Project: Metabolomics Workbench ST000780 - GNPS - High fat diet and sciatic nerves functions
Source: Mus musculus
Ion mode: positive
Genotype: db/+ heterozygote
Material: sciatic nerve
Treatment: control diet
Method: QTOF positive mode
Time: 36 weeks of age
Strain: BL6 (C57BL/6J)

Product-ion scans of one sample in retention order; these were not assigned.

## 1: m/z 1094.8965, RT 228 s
359.3156 3
360.3178 3
376.3410 4
377.3463 4
378.2897 23
378.3463 1
378.7919 1
555.6583 1
557.4423 100
557.9435 7
736.5977 35
737.0968 4
915.7503 9

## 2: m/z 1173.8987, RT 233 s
323.2295 2
457.2841 30
489.3105 1
663.5120 2
681.5366 2
755.5699 25
815.5909 100
1173.9032 5

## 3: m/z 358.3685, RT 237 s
88.0771 1
106.0883 1
196.9186 1
256.9655 2
265.0659 1
274.9681 1
340.3550 4
341.0939 12
358.3671 100

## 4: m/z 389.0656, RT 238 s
116.9685 31
134.9789 4
152.9883 2
195.0361 100
329.0059 1
371.0543 22
389.0629 7

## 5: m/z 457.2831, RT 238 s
59.0635 1
85.0280 2
131.0053 1
148.8875 1
232.9850 5
293.0154 1
314.9841 1
314.9951 2
323.2259 100
341.2375 12
396.9753 2
396.9922 6
397.2632 17
398.2768 2
399.3196 2
423.2378 1
440.2604 3
457.2853 94

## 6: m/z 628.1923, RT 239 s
73.0471 3
147.0641 1
149.0426 2
207.0326 7
223.0632 25
241.0748 4
266.9996 19
281.0508 17
297.0820 9
299.0740 1
324.9869 1
341.0177 19
355.0695 94
371.1010 100
389.1164 2
429.0922 16
445.1182 25
519.1390 1
568.2724 2
593.1600 8
611.1554 4
611.1747 1
628.1926 48

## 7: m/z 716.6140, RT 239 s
358.3060 100
381.2976 24

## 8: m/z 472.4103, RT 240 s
58.9109 1
59.0624 45
83.0887 2
85.0303 2
88.0769 1
100.1164 4
135.1193 1
145.9789 2
149.0280 2
152.9961 1
157.9861 1
169.9846 1
187.9848 2
195.0388 2
205.9959 6
285.2763 1
336.1793 3
338.1976 15
338.2467 2
341.3142 5
352.1575 3
366.2696 1
409.3620 1
412.2354 2
412.2841 1
413.2583 9
414.2753 1
437.3593 1
454.2536 5
454.2636 1
455.2463 3
472.4125 100

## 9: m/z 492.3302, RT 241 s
59.0605 2
83.0847 3
100.1128 24
101.1136 1
144.0706 5
184.0791 2
195.0334 4
195.0466 2
196.0426 2
210.1915 1
251.0457 29
307.1115 39
323.2263 3
341.3048 2
363.1740 86
380.1840 2
397.0812 7
399.0529 1
411.1057 2
419.2357 40
429.1065 3
432.1800 2
432.2798 3
433.2633 4
456.2210 3
457.2359 2
475.2070 6
475.2944 100
475.3304 5
475.4578 2

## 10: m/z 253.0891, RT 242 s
59.0629 44
88.9376 3
114.9520 3
116.9685 72
134.9788 6
152.9899 2
195.0362 100
253.0897 10

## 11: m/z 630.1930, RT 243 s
207.0312 6
209.0331 5
223.0646 25
224.0657 9
225.0612 16
241.0773 5
266.9991 15
267.9956 6
268.9967 13
281.0506 15
282.0524 7
283.0474 17
285.0128 3
297.0841 7
299.0829 6
341.0174 11
342.0168 7
343.0178 18
355.0699 56
356.0706 37
357.0685 86
361.0203 4
371.1017 52
372.1041 27
373.0984 94
391.1105 6
429.0922 6
431.0870 20
445.1243 10
446.1169 9
447.1179 29
531.2748 5
595.1459 6
595.1670 5
613.1713 9
630.1930 100

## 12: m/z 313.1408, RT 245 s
59.0641 7
60.0827 13
65.0416 4
91.0558 59
118.0836 6
121.0241 6
149.0239 100
158.0962 3
205.0850 31
239.0767 3
278.1913 4
295.2258 4
296.2148 3
296.2610 8
296.2962 5

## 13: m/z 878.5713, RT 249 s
163.1074 1
267.1173 1
415.1713 5
415.1839 4
471.2175 2
471.2402 6
527.3032 14
563.2264 6
581.2292 6
581.2496 2
583.3521 1
583.3802 1
619.2978 3
637.2988 14
675.3221 1
675.3489 5
675.3753 1
693.3578 6
693.3850 5
731.3712 2
731.4201 7
731.4551 1
749.4207 25
787.4765 3
805.5129 4
843.5284 5
861.5735 1
878.5783 100

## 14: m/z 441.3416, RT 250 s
59.0629 5
59.0672 2
89.0583 4
107.0712 5
149.0243 6
153.0020 2
172.9449 26
175.0458 4
195.0345 10
258.9434 3
303.2922 6
304.2864 14
304.3050 3
321.2140 11
354.3359 5
361.0503 3
364.1974 22
381.0038 5
381.2842 3
381.3061 5
382.2969 12
383.3070 100
420.9700 2
423.2863 8
424.3329 13

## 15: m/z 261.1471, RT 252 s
54.9883 6
59.0606 3
98.9770 100
99.9782 21
102.9717 4
117.9896 3
119.0852 6
140.0012 25
140.9839 3
141.0030 14
141.0401 5
158.9952 28
159.0344 15
159.0582 6
159.9999 14
160.0376 26
200.0570 10
201.0334 6
201.0455 8
201.0618 8
201.0774 2
220.0249 4
220.0626 4

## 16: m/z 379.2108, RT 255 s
81.0808 15
123.1192 5
137.1320 5
149.0240 78
154.1440 10
172.9430 22
195.0345 12
196.9356 18
201.0553 18
212.8915 6
214.9530 90
256.8765 27
256.9672 37
256.9919 61
258.9435 47
275.0032 14
279.0919 7
280.0904 90
344.3037 16
344.3312 8
361.3417 24
362.1712 24
362.3415 100

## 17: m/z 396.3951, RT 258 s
55.0557 3
57.0734 4
59.0629 47
71.0884 4
73.0707 2
83.0871 2
93.0769 2
100.1139 5
101.0588 6
101.0656 1
113.1317 5
119.0723 8
119.0871 2
121.0285 7
121.1028 2
149.0237 100
249.0721 16
261.1479 13
277.0193 2
309.0382 10
336.3349 4
379.2119 48
379.2419 3
379.3676 5
396.3928 34

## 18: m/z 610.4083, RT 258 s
88.0400 2
106.0492 3
135.0747 2
155.0092 8
173.0284 2
195.0347 3
260.0448 2
281.0365 1
351.3665 5
355.0638 2
355.0781 5
425.3962 100
425.4304 4
438.3921 12
438.4287 2
505.3619 25
537.2368 4
592.3950 28
592.4340 2
593.2823 7
610.4001 95

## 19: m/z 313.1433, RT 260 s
57.0722 2
59.0631 15
60.0821 5
60.0874 2
65.0407 2
81.0730 4
83.0876 2
91.0552 79
95.0858 1
98.9761 2
118.0839 4
119.0924 7
121.0303 3
123.0794 2
149.0231 100
161.1333 2
167.1092 2
171.1124 2
205.0863 23
222.1255 2
234.9795 1
277.2172 1
278.2162 2
283.1823 3
295.2235 5
296.1946 3
296.2206 4
296.2355 4
296.2494 1

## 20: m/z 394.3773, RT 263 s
59.0626 100
59.0863 1
81.0700 1
89.0593 8
97.0987 2
100.1161 5
116.9720 2
133.0858 7
146.8673 1
148.8883 7
149.0201 7
150.0250 11
151.0261 2
157.0842 3
175.1466 2
191.1436 3
195.0387 5
195.1223 40
211.9186 2
227.1875 2
227.2023 3
232.9836 50
250.9898 5
250.9993 2
273.9359 3
293.0031 35
293.1706 3
311.0128 6
334.0338 4
335.0517 7
349.8898 3
359.3485 3
377.2673 7
377.2975 5
377.3282 53
394.3747 76

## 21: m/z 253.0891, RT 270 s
59.0632 39
88.9377 3
114.9509 3
116.9682 64
134.9782 5
152.9900 2
195.0362 100
253.0889 9

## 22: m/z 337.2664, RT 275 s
55.0592 7
59.0616 3
59.0662 8
152.0665 8
174.9250 13
175.1117 13
201.0549 9
216.9469 20
279.0934 100
321.3231 12
337.2660 21

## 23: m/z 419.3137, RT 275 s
57.0740 13
71.0880 38
85.1030 38
121.0311 9
127.1468 10
149.0222 100
167.0362 8
275.1550 13
293.1724 19
360.3217 96
361.3368 11

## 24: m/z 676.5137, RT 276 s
97.1028 1
135.1171 2
149.1332 1
226.2167 1
240.2327 1
254.2490 1
268.2639 1
303.3049 7
304.3086 6
321.3156 15
322.3200 13
337.2672 1
338.3419 100
339.3454 95

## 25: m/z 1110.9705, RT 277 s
360.3245 2
376.2878 4
436.3094 79
454.3170 2
773.6420 100
1110.9679 58

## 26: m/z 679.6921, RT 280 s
59.0628 51
195.0402 4
304.3084 11
322.3209 11
323.3206 14
324.3285 9
338.3437 29
339.3454 68
340.3503 100
341.0957 32
341.3523 65
342.0992 31
342.3603 22
545.2650 5
545.3020 8
619.3250 4
677.1815 5
679.6876 71

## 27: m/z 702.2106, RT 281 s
73.0489 3
207.0327 5
221.0847 2
223.0637 17
225.0508 1
265.0293 1
267.0009 13
267.0236 1
268.9751 1
281.0501 23
285.0085 1
297.0839 12
299.0621 3
315.0896 5
324.9937 2
341.0168 35
353.9340 2
353.9726 1
355.0702 80
359.0270 2
365.1371 2
371.1003 69
389.1075 2
415.0317 1
415.0512 1
427.7052 1
429.0877 49
445.1181 42
463.1309 2
503.1087 3
519.1342 6
643.3027 2
667.1793 16
685.1729 4
699.9627 2
702.2055 100

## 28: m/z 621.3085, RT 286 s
57.0726 1
147.1172 1
159.0803 1
175.0159 1
193.0414 1
205.0405 1
213.1638 1
215.1432 4
223.0520 12
241.0628 2
241.1950 1
243.1747 2
244.9970 1
271.2058 9
279.1147 12
297.1245 2
321.0283 1
335.1772 12
377.0908 1
397.0599 4
433.1537 5
453.1214 19
509.1836 54
565.2460 35
619.3223 1
621.3065 100

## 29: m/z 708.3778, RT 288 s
88.0769 11
509.1831 2
565.2503 1
621.3093 14
706.1140 1
708.3771 100

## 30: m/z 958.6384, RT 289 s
279.1141 1
335.1780 2
453.1248 1
509.1850 9
565.2471 11
621.3094 100
958.6420 38
